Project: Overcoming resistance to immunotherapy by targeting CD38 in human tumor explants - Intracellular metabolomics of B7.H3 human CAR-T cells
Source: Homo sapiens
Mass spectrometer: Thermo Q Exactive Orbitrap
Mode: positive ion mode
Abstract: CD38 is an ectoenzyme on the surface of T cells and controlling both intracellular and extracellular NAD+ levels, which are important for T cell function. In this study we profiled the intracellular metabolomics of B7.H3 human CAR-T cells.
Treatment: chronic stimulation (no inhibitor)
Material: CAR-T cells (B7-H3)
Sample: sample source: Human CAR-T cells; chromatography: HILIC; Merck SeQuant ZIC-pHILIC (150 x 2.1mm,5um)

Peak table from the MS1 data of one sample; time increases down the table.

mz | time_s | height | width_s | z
249.024 | 254 | 2.3e5 | 13 | -
406.045 | 254 | 2.2e5 | 10 | -
180.021 | 255 | 1.3e6 | 9 | -
490.121 | 255 | 1.1e6 | 12 | -
471.113 | 255 | 1.1e6 | 15 | -
548.201 | 255 | 7.9e5 | 10 | 1
660.159 | 255 | 6.6e5 | 10 | 1
192.087 | 255 | 6.1e5 | 9 | -
351.109 | 255 | 4.9e5 | 8 | -
275.087 | 255 | 3.6e5 | 15 | -
555.202 | 255 | 3.2e5 | 14 | -
659.163 | 255 | 3.1e5 | 9 | -
369.120 | 255 | 2.2e5 | 8 | -
203.053 | 256 | 1.4e6 | 14 | -
307.026 | 256 | 8.3e5 | 13 | -
445.126 | 256 | 8.0e5 | 13 | -
489.125 | 256 | 6.9e5 | 8 | -
391.102 | 256 | 6.0e5 | 12 | -
385.150 | 256 | 5.9e5 | 10 | -
84.045 | 256 | 4.8e5 | 44 | -
271.113 | 256 | 4.8e5 | 20 | -
550.088 | 256 | 4.6e5 | 10 | -
652.173 | 256 | 4.6e5 | 10 | -
380.049 | 256 | 3.6e5 | 19 | -
169.070 | 256 | 3.3e5 | 21 | -
547.204 | 256 | 3.1e5 | 7 | -
495.076 | 256 | 2.9e5 | 8 | -
445.145 | 256 | 2.5e5 | 23 | -
444.129 | 256 | 2.0e5 | 14 | -
141.103 | 256 | 2.0e5 | 12 | -
180.150 | 257 | 1.2e6 | 36 | -
163.080 | 257 | 7.7e5 | 31 | -
556.185 | 257 | 5.6e5 | 14 | -
224.094 | 257 | 4.2e5 | 13 | -
390.118 | 257 | 4.1e5 | 13 | -
354.120 | 257 | 3.5e5 | 25 | -
267.034 | 257 | 3.1e5 | 16 | -
285.045 | 257 | 2.7e5 | 10 | -
148.982 | 257 | 2.3e5 | 16 | -
201.204 | 257 | 2.2e5 | 19 | -
151.098 | 259 | 1.6e6 | 5 | -
154.098 | 259 | 1.1e6 | 5 | -
193.109 | 259 | 1.1e6 | 7 | -
163.098 | 259 | 1.1e6 | 5 | -
217.120 | 259 | 1.0e6 | 6 | -
179.094 | 259 | 1.0e6 | 5 | -
175.098 | 259 | 9.2e5 | 12 | -
149.083 | 259 | 8.4e5 | 6 | -
206.103 | 259 | 7.9e5 | 10 | -
202.109 | 259 | 7.4e5 | 10 | -
123.067 | 259 | 7.1e5 | 5 | -
144.113 | 259 | 6.1e5 | 10 | -
181.108 | 259 | 6.1e5 | 12 | -
191.093 | 259 | 5.5e5 | 10 | -
155.093 | 259 | 5.4e5 | 12 | -
165.077 | 259 | 5.4e5 | 17 | -
167.093 | 259 | 5.2e5 | 14 | -
161.083 | 259 | 5.1e5 | 9 | -
169.109 | 259 | 5.0e5 | 10 | -
139.098 | 259 | 4.9e5 | 8 | -
177.114 | 259 | 4.8e5 | 15 | -
205.109 | 259 | 4.8e5 | 10 | -
331.131 | 259 | 4.6e5 | 12 | -
189.113 | 259 | 4.3e5 | 8 | -
246.135 | 259 | 3.7e5 | 15 | -
234.135 | 259 | 3.5e5 | 8 | -
223.119 | 259 | 3.4e5 | 8 | -
124.051 | 259 | 3.3e5 | 14 | -
195.124 | 259 | 2.9e5 | 24 | -
195.088 | 259 | 2.9e5 | 28 | -
263.124 | 259 | 2.9e5 | 12 | -
177.077 | 259 | 2.1e5 | 17 | -
491.124 | 259 | 2.0e5 | 13 | -
98.071 | 260 | 1.6e6 | 8 | -
146.045 | 260 | 3.6e5 | 13 | -
255.145 | 260 | 3.6e5 | 29 | -
131.082 | 260 | 2.9e5 | 9 | -
168.150 | 260 | 2.9e5 | 71 | -
303.072 | 260 | 2.8e5 | 13 | -
187.089 | 260 | 2.3e5 | 14 | -
341.098 | 261 | 4.3e5 | 28 | -
143.086 | 261 | 3.1e5 | 7 | -
188.092 | 262 | 1.6e6 | 54 | -
336.110 | 262 | 5.7e5 | 31 | -
335.126 | 262 | 3.7e5 | 23 | -
164.056 | 262 | 3.3e5 | 14 | -
163.060 | 262 | 2.7e5 | 14 | -
173.064 | 263 | 7.1e5 | 14 | -
144.079 | 263 | 5.8e5 | 19 | -
119.082 | 264 | 1.3e6 | 7 | -
126.103 | 264 | 1.1e6 | 8 | -
107.061 | 264 | 1.0e6 | 20 | -
168.066 | 264 | 9.8e5 | 14 | -
187.072 | 264 | 9.1e5 | 13 | -
87.092 | 264 | 7.7e5 | 7 | -
139.050 | 264 | 5.6e5 | 13 | -
128.118 | 264 | 5.4e5 | 7 | -
153.114 | 264 | 5.1e5 | 10 | -
191.082 | 264 | 2.5e5 | 22 | -
338.108 | 264 | 2.0e5 | 17 | -
110.072 | 265 | 1.3e6 | 12 | -
151.098 | 265 | 8.2e5 | 6 | -
124.063 | 265 | 7.6e5 | 22 | -
254.114 | 265 | 6.2e5 | 35 | -
376.114 | 265 | 4.5e5 | 15 | -
127.039 | 265 | 4.2e5 | 20 | -
178.109 | 265 | 3.6e5 | 17 | -
327.130 | 267 | 9.6e5 | 35 | -
172.057 | 267 | 2.0e5 | 10 | -
143.076 | 268 | 4.6e5 | 10 | -
259.130 | 268 | 3.5e5 | 32 | -
143.127 | 268 | 2.0e5 | 14 | -
202.072 | 269 | 5.5e5 | 12 | -
210.044 | 269 | 2.1e5 | 15 | -
277.082 | 269 | 2.0e5 | 14 | -
217.082 | 270 | 1.7e6 | 20 | 1
230.066 | 270 | 1.3e6 | 10 | -
199.072 | 270 | 8.1e5 | 22 | -
192.077 | 270 | 3.3e5 | 13 | -
277.130 | 270 | 3.2e5 | 24 | -
279.098 | 270 | 2.5e5 | 21 | -
148.087 | 271 | 1.0e6 | 10 | -
205.091 | 271 | 8.2e5 | 16 | -
282.109 | 271 | 5.3e5 | 16 | -
321.120 | 271 | 3.0e5 | 14 | -
247.115 | 271 | 2.9e5 | 7 | -
261.048 | 271 | 2.8e5 | 27 | -
141.066 | 272 | 1.7e6 | 13 | -
182.129 | 272 | 1.5e6 | 12 | 1
261.108 | 272 | 1.1e6 | 22 | 1
164.082 | 272 | 9.2e5 | 12 | -
180.113 | 272 | 7.4e5 | 10 | -
115.087 | 272 | 6.9e5 | 10 | -
168.113 | 272 | 6.1e5 | 14 | -
156.077 | 272 | 6.0e5 | 5 | -
180.153 | 272 | 5.2e5 | 9 | -
139.051 | 272 | 5.1e5 | 13 | -
168.077 | 272 | 4.5e5 | 10 | -
116.082 | 272 | 3.3e5 | 3 | -
209.104 | 272 | 3.1e5 | 9 | -
198.124 | 272 | 2.8e5 | 12 | -
117.080 | 272 | 2.3e5 | 7 | -
468.136 | 274 | 7.2e5 | 17 | -
269.098 | 274 | 3.8e5 | 21 | -
298.112 | 274 | 3.2e5 | 30 | -
281.113 | 274 | 3.2e5 | 10 | -
173.092 | 275 | 1.7e6 | 17 | 1
85.029 | 275 | 2.8e5 | 52 | -
476.121 | 275 | 2.0e5 | 10 | -
296.100 | 276 | 3.2e5 | 17 | -
333.020 | 276 | 2.9e5 | 19 | -
226.069 | 276 | 2.6e5 | 14 | -
144.102 | 277 | 1.7e6 | 22 | -
402.115 | 277 | 8.4e5 | 12 | -
116.079 | 277 | 4.1e5 | 12 | -
258.170 | 277 | 2.7e5 | 12 | -
111.056 | 278 | 1.7e6 | 19 | -
352.064 | 278 | 1.2e6 | 19 | 1
289.069 | 278 | 6.2e5 | 16 | -
165.066 | 278 | 5.7e5 | 50 | -
139.067 | 278 | 4.4e5 | 17 | -
233.163 | 278 | 4.0e5 | 12 | -
599.087 | 278 | 3.2e5 | 13 | -
115.063 | 278 | 2.1e5 | 14 | -
334.114 | 279 | 1.6e6 | 21 | 1
126.103 | 279 | 1.0e6 | 8 | -
289.072 | 279 | 8.9e5 | 19 | -
111.092 | 279 | 8.9e5 | 6 | -
151.098 | 279 | 7.6e5 | 5 | -
243.050 | 279 | 4.5e5 | 23 | -
320.098 | 279 | 2.8e5 | 23 | -
113.023 | 279 | 2.8e5 | 23 | -
220.118 | 281 | 8.2e5 | 39 | -
117.081 | 281 | 5.6e5 | 9 | -
162.113 | 281 | 3.6e5 | 15 | -
198.186 | 281 | 2.3e5 | 89 | -
118.082 | 282 | 8.4e5 | 15 | -
306.082 | 282 | 4.7e5 | 26 | -
500.152 | 282 | 3.6e5 | 13 | -
272.077 | 282 | 3.4e5 | 23 | -
246.135 | 282 | 3.1e5 | 30 | -
235.069 | 282 | 2.8e5 | 32 | -
237.087 | 282 | 2.4e5 | 36 | -
362.108 | 282 | 2.1e5 | 17 | -
229.109 | 283 | 9.1e5 | 22 | -
271.045 | 283 | 6.4e5 | 20 | -
393.123 | 283 | 4.3e5 | 19 | -
200.092 | 283 | 2.9e5 | 27 | -
300.069 | 284 | 6.9e5 | 17 | -
180.080 | 284 | 6.6e5 | 10 | -
289.042 | 284 | 6.5e5 | 21 | -
255.109 | 284 | 3.7e5 | 17 | -
128.071 | 284 | 3.1e5 | 24 | -
307.114 | 284 | 2.2e5 | 21 | -
236.103 | 284 | 2.0e5 | 28 | -
305.077 | 285 | 7.9e5 | 24 | -
270.109 | 285 | 4.5e5 | 21 | -
146.081 | 285 | 4.0e5 | 35 | -
295.140 | 285 | 3.8e5 | 17 | -
198.088 | 286 | 1.5e6 | 36 | -
193.061 | 286 | 2.1e5 | 26 | -
241.155 | 288 | 8.1e5 | 38 | -
193.084 | 288 | 3.4e5 | 17 | -
255.098 | 288 | 2.3e5 | 50 | -
241.102 | 288 | 2.3e5 | 10 | -
245.113 | 289 | 1.5e6 | 24 | -
454.135 | 289 | 1.3e6 | 15 | 1
155.045 | 289 | 8.2e5 | 35 | -
339.130 | 289 | 7.2e5 | 46 | -
309.127 | 289 | 2.3e5 | 48 | -
229.082 | 290 | 1.8e6 | 37 | -
353.117 | 290 | 1.1e6 | 55 | -
463.159 | 290 | 9.9e5 | 16 | -
129.099 | 290 | 5.6e5 | 8 | -
176.128 | 290 | 2.0e5 | 12 | -
248.151 | 291 | 1.9e6 | 19 | 1
174.107 | 291 | 5.2e5 | 10 | -
231.117 | 291 | 4.5e5 | 20 | -
230.140 | 291 | 4.1e5 | 20 | -
203.082 | 291 | 2.3e5 | 9 | -
176.106 | 292 | 1.1e6 | 16 | -
129.109 | 292 | 6.7e5 | 15 | -
199.117 | 292 | 6.4e5 | 16 | -
129.100 | 292 | 6.2e5 | 16 | -
231.124 | 292 | 5.7e5 | 19 | -
176.124 | 292 | 5.0e5 | 15 | -
129.111 | 292 | 3.5e5 | 13 | -
277.019 | 292 | 2.5e5 | 10 | -
246.117 | 292 | 2.5e5 | 19 | -
113.071 | 293 | 1.3e6 | 14 | -
140.080 | 293 | 1.0e6 | 16 | -
114.073 | 293 | 8.6e5 | 16 | -
251.096 | 293 | 5.3e5 | 23 | -
110.078 | 293 | 3.3e5 | 16 | -
270.133 | 293 | 3.0e5 | 19 | -
242.077 | 293 | 2.7e5 | 27 | -
230.085 | 293 | 2.4e5 | 25 | -
152.108 | 294 | 1.6e6 | 16 | -
158.090 | 294 | 1.1e6 | 16 | -
169.085 | 294 | 7.5e5 | 14 | -
118.065 | 294 | 5.5e5 | 40 | -
103.054 | 294 | 5.1e5 | 14 | -
414.246 | 294 | 5.0e5 | 13 | -
172.107 | 294 | 3.9e5 | 10 | -
151.061 | 294 | 3.2e5 | 20 | -
229.155 | 294 | 2.8e5 | 19 | -
301.054 | 294 | 2.0e5 | 15 | -
127.098 | 296 | 2.9e5 | 20 | -
202.129 | 296 | 1.9e5 | 17 | -
217.140 | 297 | 7.2e5 | 16 | -
220.077 | 297 | 4.2e5 | 15 | -
127.050 | 298 | 8.4e5 | 35 | -
158.045 | 298 | 7.9e5 | 16 | -
288.091 | 298 | 4.0e5 | 24 | -
135.067 | 298 | 2.4e5 | 8 | -
286.188 | 298 | 2.3e5 | 10 | -
760.584 | 298 | 2.2e5 | 39 | -
319.140 | 298 | 2.1e5 | 34 | -
101.071 | 300 | 1.8e6 | 5 | -
137.082 | 300 | 1.5e6 | 6 | -
97.076 | 300 | 1.2e6 | 7 | -
151.098 | 300 | 9.3e5 | 9 | -
200.103 | 300 | 7.3e5 | 22 | -
155.093 | 300 | 5.3e5 | 12 | -
167.093 | 300 | 5.0e5 | 30 | -
123.067 | 300 | 4.9e5 | 12 | -
139.098 | 300 | 4.8e5 | 7 | -
115.087 | 300 | 4.2e5 | 6 | -
141.077 | 300 | 4.1e5 | 6 | -
178.109 | 300 | 3.7e5 | 7 | -
116.082 | 300 | 3.6e5 | 15 | -
177.114 | 300 | 2.9e5 | 44 | -
142.061 | 300 | 2.7e5 | 17 | -
87.092 | 300 | 2.7e5 | 10 | -
183.124 | 300 | 2.4e5 | 26 | -
100.051 | 300 | 2.0e5 | 17 | -
242.114 | 301 | 1.7e6 | 34 | 1
113.071 | 301 | 1.6e6 | 30 | -
140.082 | 301 | 1.4e6 | 10 | -
152.082 | 301 | 9.3e5 | 42 | -
251.124 | 301 | 5.7e5 | 20 | -
243.098 | 301 | 5.5e5 | 22 | -
156.077 | 301 | 5.5e5 | 6 | -
113.035 | 301 | 4.4e5 | 33 | -
232.095 | 301 | 4.1e5 | 19 | -
175.072 | 301 | 3.9e5 | 30 | -
209.104 | 301 | 3.7e5 | 16 | -
223.119 | 301 | 3.2e5 | 14 | -
191.093 | 301 | 3.2e5 | 12 | -
257.114 | 301 | 2.7e5 | 10 | -
161.082 | 301 | 2.5e5 | 7 | -
284.124 | 301 | 2.5e5 | 106 | -
267.145 | 303 | 2.4e5 | 55 | -
301.053 | 303 | 2.0e5 | 26 | -
85.076 | 304 | 1.6e6 | 5 | -
103.087 | 304 | 7.2e5 | 8 | -
150.065 | 304 | 4.5e5 | 50 | -
189.074 | 305 | 1.4e6 | 16 | -
290.087 | 305 | 7.7e5 | 85 | -
148.056 | 305 | 4.8e5 | 23 | -
148.067 | 305 | 4.2e5 | 23 | -
213.104 | 305 | 3.4e5 | 10 | -
103.039 | 305 | 3.1e5 | 38 | -
171.077 | 306 | 1.5e6 | 56 | 1
174.057 | 306 | 4.1e5 | 62 | -
276.144 | 306 | 3.7e5 | 33 | -
347.078 | 306 | 3.3e5 | 75 | -
149.058 | 306 | 2.4e5 | 64 | -
156.139 | 306 | 2.2e5 | 130 | -
137.082 | 307 | 1.3e6 | 7 | -
273.120 | 307 | 9.3e5 | 17 | -
179.093 | 307 | 6.4e5 | 12 | -
335.072 | 307 | 5.7e5 | 33 | -
117.066 | 307 | 5.6e5 | 6 | -
153.077 | 307 | 4.5e5 | 13 | -
120.102 | 307 | 4.3e5 | 13 | -
87.055 | 307 | 4.2e5 | 31 | -
195.088 | 307 | 3.5e5 | 35 | -
257.094 | 307 | 3.3e5 | 27 | -
177.077 | 307 | 2.5e5 | 22 | -
252.108 | 307 | 2.4e5 | 56 | -
142.074 | 307 | 2.2e5 | 24 | -
222.098 | 307 | 2.0e5 | 8 | -
244.082 | 308 | 4.0e5 | 48 | -
158.110 | 308 | 2.7e5 | 9 | -
185.083 | 308 | 2.6e5 | 7 | -
168.113 | 310 | 8.9e5 | 22 | -
138.055 | 311 | 7.5e5 | 27 | -
202.095 | 311 | 6.9e5 | 20 | -
259.093 | 311 | 3.9e5 | 23 | -
185.100 | 311 | 3.5e5 | 14 | -
213.124 | 311 | 2.6e5 | 51 | -
331.131 | 311 | 2.4e5 | 10 | -
166.050 | 311 | 2.3e5 | 20 | -
123.081 | 312 | 1.6e6 | 15 | -
415.099 | 312 | 1.6e6 | 41 | 1
294.155 | 312 | 7.6e5 | 41 | -
282.119 | 312 | 5.9e5 | 27 | -
251.038 | 312 | 5.3e5 | 55 | -
248.094 | 312 | 4.8e5 | 10 | -
184.061 | 312 | 4.5e5 | 41 | -
186.088 | 312 | 3.6e5 | 36 | -
312.119 | 312 | 2.5e5 | 80 | -
122.097 | 312 | 2.3e5 | 16 | -
398.120 | 312 | 2.1e5 | 12 | -
307.077 | 312 | 2.1e5 | 16 | -
123.056 | 313 | 1.2e6 | 26 | -
112.040 | 313 | 7.7e5 | 22 | -
437.081 | 313 | 6.6e5 | 38 | -
226.069 | 313 | 4.2e5 | 14 | -
314.088 | 313 | 2.8e5 | 8 | -
98.097 | 313 | 2.7e5 | 12 | -
325.082 | 313 | 2.1e5 | 27 | -
240.098 | 314 | 4.5e5 | 52 | -
337.114 | 314 | 4.4e5 | 96 | -
158.125 | 314 | 4.3e5 | 10 | -
158.112 | 314 | 3.0e5 | 7 | -
173.081 | 314 | 2.9e5 | 15 | -
161.082 | 314 | 2.5e5 | 38 | -
383.218 | 314 | 2.2e5 | 92 | -
140.071 | 314 | 2.1e5 | 12 | -
285.126 | 314 | 2.0e5 | 8 | -
203.103 | 315 | 1.3e6 | 26 | -
189.087 | 315 | 7.9e5 | 57 | -
173.083 | 315 | 5.6e5 | 19 | -
159.028 | 315 | 4.5e5 | 15 | -
247.093 | 317 | 1.9e6 | 17 | -
273.126 | 317 | 5.8e5 | 10 | -
308.620 | 317 | 2.4e5 | 42 | -
85.076 | 318 | 1.0e6 | 5 | -
224.053 | 318 | 6.8e5 | 14 | -
160.061 | 318 | 4.7e5 | 29 | -
334.223 | 318 | 2.8e5 | 24 | -
103.087 | 319 | 7.8e5 | 6 | -
150.103 | 319 | 3.5e5 | 8 | -
229.199 | 319 | 2.1e5 | 155 | -
124.040 | 320 | 8.4e5 | 19 | -
111.092 | 320 | 7.4e5 | 5 | -
128.082 | 320 | 7.1e5 | 7 | -
126.103 | 320 | 7.0e5 | 6 | -
95.061 | 320 | 6.5e5 | 33 | -
109.076 | 320 | 5.5e5 | 20 | -
178.098 | 320 | 5.4e5 | 17 | -
153.114 | 320 | 4.3e5 | 6 | -
285.072 | 320 | 4.3e5 | 40 | -
172.072 | 320 | 3.7e5 | 7 | -
173.102 | 320 | 3.7e5 | 15 | -
264.108 | 320 | 3.3e5 | 45 | -
115.087 | 320 | 3.0e5 | 6 | -
178.109 | 320 | 2.8e5 | 5 | -
262.165 | 320 | 2.8e5 | 20 | -
243.124 | 320 | 2.5e5 | 15 | -
386.193 | 320 | 2.5e5 | 31 | -
225.087 | 320 | 2.1e5 | 57 | -
176.092 | 321 | 1.2e6 | 36 | -
174.090 | 321 | 1.1e6 | 15 | -
251.070 | 321 | 6.8e5 | 9 | -
228.135 | 321 | 3.1e5 | 14 | -
181.061 | 321 | 2.4e5 | 52 | -
126.079 | 321 | 2.2e5 | 10 | -
